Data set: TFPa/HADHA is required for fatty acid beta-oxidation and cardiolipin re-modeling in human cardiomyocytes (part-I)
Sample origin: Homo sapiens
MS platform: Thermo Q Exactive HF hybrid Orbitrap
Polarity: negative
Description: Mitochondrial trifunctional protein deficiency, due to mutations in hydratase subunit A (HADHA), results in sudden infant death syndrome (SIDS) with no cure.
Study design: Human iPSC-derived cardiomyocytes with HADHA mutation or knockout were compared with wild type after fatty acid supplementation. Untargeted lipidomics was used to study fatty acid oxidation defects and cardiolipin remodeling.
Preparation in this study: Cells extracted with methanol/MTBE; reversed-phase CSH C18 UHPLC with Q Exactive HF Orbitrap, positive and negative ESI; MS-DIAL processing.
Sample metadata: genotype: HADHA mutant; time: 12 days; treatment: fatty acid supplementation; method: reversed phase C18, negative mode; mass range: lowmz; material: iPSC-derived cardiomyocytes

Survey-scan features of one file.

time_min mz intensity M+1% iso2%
6.53 940.683 1.6e5 - -
6.53 255.073 1.6e5 - -
6.53 465.326 1.6e5 - -
6.54 798.657 3.1e5 35 -
6.54 142.019 2.7e5 - -
6.54 416.284 1.3e5 - -
6.56 822.603 3.4e5 55 -
6.56 939.680 2.5e5 - -
6.56 341.128 1.3e5 - -
6.56 304.247 1.3e5 - -
6.56 127.000 1.0e6 - -
6.56 313.078 7.2e5 24 14
6.56 797.655 6.0e5 - -
6.56 303.233 3.1e5 26 -
6.56 953.695 3.1e5 57 -
6.56 750.545 2.1e5 41 -
6.56 217.923 2.0e5 - -
6.56 727.552 1.9e5 - -
6.57 677.537 8.3e5 54 6
6.57 212.133 7.8e5 - -
6.57 663.522 5.1e5 43 15
6.57 165.040 4.4e5 - -
6.57 830.609 4.3e5 49 13
6.57 272.096 1.9e5 - -
6.58 731.574 5.1e5 19 -
6.58 223.028 3.8e5 - -
6.58 772.642 1.7e5 - -
6.58 212.924 1.5e5 - -
6.58 240.059 1.3e5 - -
6.59 671.527 9.0e5 51 11
6.59 286.112 2.3e5 - -
6.59 927.679 1.9e5 60 -
6.59 208.352 1.6e5 - -
6.60 769.624 7.0e5 55 -
6.60 848.644 5.1e5 64 26
6.61 821.632 2.3e5 60 41
6.61 913.665 2.1e5 43 -
6.61 123.055 1.4e5 - -
6.62 121.040 1.9e5 - -
6.62 132.616 1.5e5 - -
6.63 214.080 6.3e5 - -
6.63 874.657 6.0e5 69 -
6.63 132.366 3.6e5 - -
6.63 834.625 1.8e5 58 -
6.63 132.369 1.7e5 - -
6.63 529.236 1.3e5 - -
6.63 715.553 4.2e5 66 18
6.63 861.643 1.9e5 23 -
6.63 565.440 1.6e5 52 -
6.64 141.000 5.4e5 - -
6.65 212.017 8.3e5 - -
6.66 212.128 6.3e5 - -
6.66 740.642 3.9e5 54 -
6.66 860.640 3.5e5 - -
6.66 726.626 2.1e5 - -
6.66 714.627 2.0e5 43 -
6.66 114.935 2.0e5 - -
6.66 727.630 1.6e5 - -
6.66 716.598 5.8e5 - -
6.66 743.615 4.9e5 48 -
6.66 717.601 4.6e5 61 27
6.66 690.582 3.1e5 - -
6.66 900.672 2.3e5 - -
6.66 680.620 1.7e5 61 -
6.66 215.896 1.6e5 - -
6.67 122.035 1.9e5 - -
6.68 822.604 2.2e5 48 -
6.68 211.228 2.2e5 - -
6.68 212.927 2.0e5 - -
6.69 109.039 3.7e5 - -
6.69 134.035 2.3e5 - -
6.69 901.675 1.6e5 - -
6.69 691.585 1.4e5 - -
6.69 603.477 7.8e5 30 24
6.71 212.019 7.8e5 - -
6.71 368.247 2.3e5 - -
6.71 145.051 1.7e5 - -
6.72 369.241 3.2e5 - -
6.72 211.230 1.4e5 - -
6.72 789.549 1.6e5 - -
6.73 117.045 1.6e5 - -
6.74 144.056 3.3e5 - -
6.74 383.174 2.2e5 - -
6.74 159.066 2.1e5 - -
6.74 114.935 1.9e5 - -
6.74 420.323 1.9e5 - -
6.74 379.269 1.7e5 - -
6.74 284.991 1.4e5 - -
6.75 706.527 6.5e5 50 25
6.75 746.572 2.7e5 47 -
6.75 434.339 2.2e5 - -
6.75 854.590 1.7e5 55 -
6.75 840.575 1.5e5 65 -
6.75 473.282 1.5e5 - -
6.75 146.965 9.8e5 - -
6.75 212.016 7.9e5 - -
6.75 115.919 7.4e5 - -
6.75 285.222 3.6e5 - -
6.75 656.512 2.1e5 - -
6.75 163.384 1.7e5 - -
6.75 119.946 1.7e5 - -
6.76 139.006 6.5e5 - -
6.76 116.927 6.4e5 - -
6.76 159.975 5.4e5 - -
6.76 130.040 4.0e5 - -
6.76 303.233 3.8e5 - -
6.76 311.169 1.9e5 - -
6.76 175.888 1.9e5 - -
6.76 742.576 1.3e5 38 -
6.77 132.019 4.7e5 - -
6.77 215.897 1.7e5 - -
6.77 171.138 1.3e5 - -
6.78 527.447 2.1e5 26 -
6.78 619.462 2.0e5 50 -
6.79 862.596 6.8e5 64 -
6.79 729.568 5.2e5 58 19
6.79 134.893 4.2e5 - -
6.79 848.579 3.6e5 61 -
6.79 715.552 3.2e5 - -
6.79 114.935 2.1e5 - -
6.79 859.691 2.0e5 57 -
6.79 838.553 1.9e5 69 -
6.79 968.652 1.9e5 88 -
6.79 865.572 1.5e5 - -
6.80 798.603 1.0e6 40 11
6.80 854.674 8.0e5 - -
6.80 873.709 4.2e5 46 -
6.80 870.697 3.8e5 - -
6.80 195.148 1.9e5 - -
6.80 211.229 1.8e5 - -
6.80 856.680 1.7e5 - -
6.80 847.692 1.6e5 55 -
6.80 256.083 1.5e5 - -
6.81 212.052 1.8e5 - -
6.81 155.070 1.4e5 - -
6.82 808.669 3.3e5 59 -
6.82 118.003 1.6e5 - -
6.82 208.351 1.5e5 - -
6.82 682.528 1.4e5 - -
6.83 678.605 1.1e6 48 -
6.83 664.589 1.1e6 50 11
6.83 752.551 8.1e5 59 -
6.83 592.567 6.0e5 44 -
6.83 855.677 4.9e5 - -
6.83 828.659 4.1e5 69 -
6.83 806.607 4.0e5 59 -
6.83 282.252 2.0e5 30 -
6.83 942.635 1.5e5 - -
6.83 657.507 1.3e5 - -
6.83 122.035 2.3e5 - -
6.84 212.019 7.8e5 - -
6.84 215.898 1.6e5 - -
6.85 818.629 1.1e6 56 38
6.85 629.548 8.9e5 - -
6.85 630.542 8.1e5 45 -
6.85 782.652 2.0e5 51 -
6.85 114.935 1.6e5 - -
6.85 754.555 1.3e5 - -
6.86 822.602 3.8e5 55 -
6.86 121.028 1.4e5 - -
6.86 212.100 1.4e5 - -
6.87 253.217 1.5e5 - -
6.88 612.550 3.1e5 57 30
6.88 212.924 1.3e5 - -
6.88 141.000 5.0e5 - -
6.88 106.040 4.8e5 - -
6.88 211.230 1.4e5 - -
6.90 212.128 6.4e5 13 -
6.91 804.583 9.0e5 57 -
6.91 859.693 6.8e5 47 -
6.91 115.919 6.5e5 - -
6.91 644.598 5.1e5 54 9
6.91 845.680 2.6e5 58 -
6.91 212.097 1.4e5 - -
6.91 215.900 1.4e5 - -
6.92 706.573 2.1e5 - -
6.92 208.350 1.3e5 - -
6.93 212.132 8.2e5 - -
6.94 106.040 5.5e5 - -
6.94 778.567 3.2e5 54 -
6.94 657.561 1.9e5 - -
6.94 618.584 1.5e5 50 -
6.94 684.581 1.4e5 - -
6.94 212.021 5.7e5 - -
6.94 691.555 2.4e5 50 -
6.97 136.050 1.4e5 - -
6.98 806.609 4.4e5 50 -
6.98 146.965 8.4e5 - -
6.99 211.228 2.5e5 - -
6.99 212.926 2.4e5 - -
6.99 114.935 1.9e5 - -
7.00 212.134 5.4e5 - -
7.03 641.537 2.1e5 44 -
7.03 208.353 1.5e5 - -
7.03 115.919 8.6e5 - -
7.03 122.035 2.0e5 - -
7.04 146.965 1.1e6 - -
7.04 394.263 6.4e5 21 -
7.04 101.932 4.9e5 - -
7.04 1194.810 2.0e5 96 37
7.04 116.971 1.5e5 - -
7.04 663.513 1.4e5 59 22
7.04 102.931 1.4e5 - -
7.04 1134.789 1.4e5 75 -
7.05 687.558 8.6e5 45 13
7.05 673.542 4.4e5 36 8
7.05 139.006 4.3e5 - -
7.05 313.078 4.3e5 21 -
7.05 239.059 4.1e5 - -
7.05 681.526 3.0e5 43 14
7.05 165.040 3.0e5 - -
7.05 156.980 2.8e5 - -
7.05 119.946 2.7e5 - -
7.05 1170.766 1.3e5 53 56
7.05 223.028 1.3e5 - -
7.05 403.307 1.3e5 - -
7.06 691.553 8.7e5 47 14
7.06 730.577 6.4e5 - -
7.06 109.039 3.8e5 - -
7.06 481.331 1.8e5 - -
7.06 814.552 1.8e5 - -
7.06 220.020 1.7e5 - -
7.07 758.599 4.8e5 - -
7.07 160.973 1.5e5 - -
7.07 824.578 1.5e5 56 -
7.07 119.024 2.4e5 - -
7.08 114.935 2.1e5 - -
7.08 211.230 1.4e5 - -
7.08 212.924 1.4e5 - -
7.09 838.596 4.0e5 - -
7.09 508.350 1.8e5 - -
7.09 841.573 1.5e5 - -
7.10 212.052 1.6e5 - -
7.10 212.018 8.3e5 - -
7.11 839.600 1.6e5 - -
7.11 215.900 1.3e5 - -
7.12 832.623 1.1e6 45 18
7.12 700.603 9.0e5 - -
7.12 727.622 8.6e5 48 15
7.12 724.647 7.9e5 48 10
7.12 731.583 7.3e5 - -
7.12 701.606 7.3e5 53 24
7.12 116.927 6.6e5 - -
7.12 710.631 4.7e5 42 -
7.12 717.569 3.7e5 - -
7.12 824.614 3.4e5 78 -
7.12 674.587 2.6e5 43 40
7.13 698.631 1.6e5 56 -
7.13 212.134 6.3e5 12 -
7.14 141.000 4.7e5 - -
7.14 806.608 2.1e5 63 -
7.15 156.056 1.8e5 - -
7.15 678.605 1.7e5 - -
7.16 115.919 8.1e5 - -
7.16 692.621 2.6e5 43 -
7.16 668.577 2.6e5 69 43
7.16 695.595 2.0e5 53 -
7.16 270.975 1.4e5 - -
7.16 208.350 1.5e5 - -
7.19 899.724 4.9e5 58 16
7.19 139.006 3.6e5 - -
7.19 885.708 2.9e5 41 -
7.19 211.227 2.2e5 - -
7.19 212.927 2.2e5 - -
7.19 212.056 2.1e5 - -
7.19 759.611 1.8e5 - -
7.19 122.035 1.8e5 - -
7.19 212.097 1.5e5 - -
7.19 611.526 1.9e5 22 -
7.19 888.715 1.4e5 61 -
7.21 782.608 1.1e6 50 15
7.21 212.015 6.0e5 - -
7.21 942.699 3.0e5 - -
7.21 877.685 1.9e5 - -
7.21 902.689 1.4e5 77 -
7.21 706.636 1.3e5 - -
7.21 259.119 1.3e5 - -
7.22 673.542 5.9e5 48 12
7.22 955.711 3.6e5 61 -
7.22 799.668 3.0e5 - -
7.22 850.668 2.5e5 73 -
7.23 687.558 9.4e5 48 12
7.23 717.569 6.8e5 52 15
7.23 451.452 1.3e5 - -
7.24 100.932 1.2e6 - -
7.24 133.040 1.3e5 - -
7.25 208.350 1.5e5 - -
7.26 941.695 4.4e5 - -
7.26 876.677 3.4e5 - -
7.26 302.089 2.9e5 - -
7.26 927.679 1.9e5 - -
7.26 800.673 1.5e5 - -
7.26 416.284 1.4e5 - -
7.27 849.664 4.6e5 - -
7.27 331.267 4.1e5 23 -
7.27 637.542 3.1e5 - -
7.27 286.112 2.2e5 - -
7.27 107.024 1.9e5 - -
7.27 226.090 1.5e5 - -
7.28 287.994 3.5e5 - -
7.28 681.524 2.1e5 49 34
7.28 493.359 1.8e5 - -
7.28 178.061 1.6e5 - -
7.28 481.331 1.5e5 - -
7.28 931.667 1.3e5 - -
7.28 166.032 1.6e5 - -
7.28 928.700 1.5e5 33 -
7.29 211.230 1.4e5 - -
7.30 132.056 3.3e5 - -
7.31 809.628 2.8e5 31 -
7.31 116.024 2.3e5 - -
7.31 771.641 1.3e5 65 -
7.31 146.965 9.7e5 - -
7.31 220.020 1.7e5 - -
7.31 208.354 1.4e5 - -
7.32 114.935 2.1e5 - -
7.34 212.065 9.2e5 - -
7.34 808.624 5.3e5 - -
7.34 718.613 3.6e5 47 46
7.34 119.946 3.4e5 - -
7.34 745.633 3.4e5 42 -
7.34 434.338 1.9e5 - -
7.34 620.465 1.7e5 - -
7.34 116.920 1.7e5 - -
7.34 171.066 1.7e5 - -
7.34 563.399 1.5e5 - -
7.34 728.642 1.5e5 - -
7.34 557.494 1.4e5 - -
7.34 795.597 1.3e5 41 -
7.34 139.006 7.9e5 - -
7.34 116.927 7.7e5 - -
7.34 325.184 2.9e5 18 -
7.34 339.200 2.2e5 - -
7.34 742.658 2.2e5 67 -
7.34 389.291 2.0e5 - -
7.34 655.240 1.8e5 - -
7.34 405.304 1.7e5 - -
7.34 256.083 1.4e5 - -
7.35 212.015 5.6e5 - -
7.35 163.888 5.5e5 - -
7.35 298.130 2.9e5 - -
7.35 163.892 2.8e5 - -
7.35 141.052 2.5e5 - -
7.35 164.139 2.4e5 - -
7.35 160.384 2.0e5 - -
7.35 655.855 1.8e5 - -
7.35 102.931 1.6e5 - -
7.35 660.530 1.3e5 - -
7.36 141.000 5.7e5 - -
7.36 359.153 2.2e5 - -
7.36 777.594 1.6e5 - -
7.36 358.995 1.5e5 - -
7.36 705.554 1.5e5 - -
7.36 171.138 1.4e5 - -
7.37 577.415 2.2e5 - -
7.37 115.919 1.0e6 - -
7.37 658.527 1.0e6 44 -
7.37 212.021 6.0e5 - -
7.37 507.375 3.0e5 18 -
7.37 311.169 2.7e5 - -
7.37 819.641 2.5e5 59 -
7.37 142.040 2.1e5 - -
7.37 383.175 2.0e5 - -
7.37 345.137 1.7e5 - -
7.37 420.323 1.6e5 - -
7.37 805.625 1.5e5 68 -
7.37 131.035 1.4e5 - -
7.37 341.128 1.4e5 - -
7.37 663.557 1.3e5 - -
7.38 101.932 5.8e5 - -
7.38 393.284 3.2e5 - -
7.38 368.247 3.1e5 - -
7.38 619.462 2.5e5 - -
7.38 160.973 2.1e5 - -
7.38 379.269 1.9e5 - -
7.38 473.282 1.8e5 - -
7.38 403.307 1.7e5 - -
7.38 605.447 1.6e5 - -
7.38 822.615 1.4e5 - -
7.39 369.241 4.8e5 28 -
7.39 272.096 1.8e5 - -
7.39 684.543 1.8e5 - -
7.40 657.524 6.7e5 - -
7.40 270.975 1.9e5 - -
7.40 369.159 1.6e5 - -
7.41 212.925 1.7e5 - -
7.41 211.229 1.5e5 - -
7.42 668.556 8.4e5 27 -
7.42 826.634 4.1e5 48 -
7.43 707.585 6.9e5 52 -
7.43 800.619 4.0e5 60 -
7.43 693.570 3.8e5 45 -
7.43 212.059 3.6e5 - -
7.44 212.014 3.4e5 - -
7.44 208.351 1.5e5 - -
7.44 215.899 1.5e5 - -
7.44 118.040 4.4e5 - -
7.44 212.097 1.5e5 - -
7.45 638.610 5.5e5 39 -
7.45 624.594 5.3e5 45 -
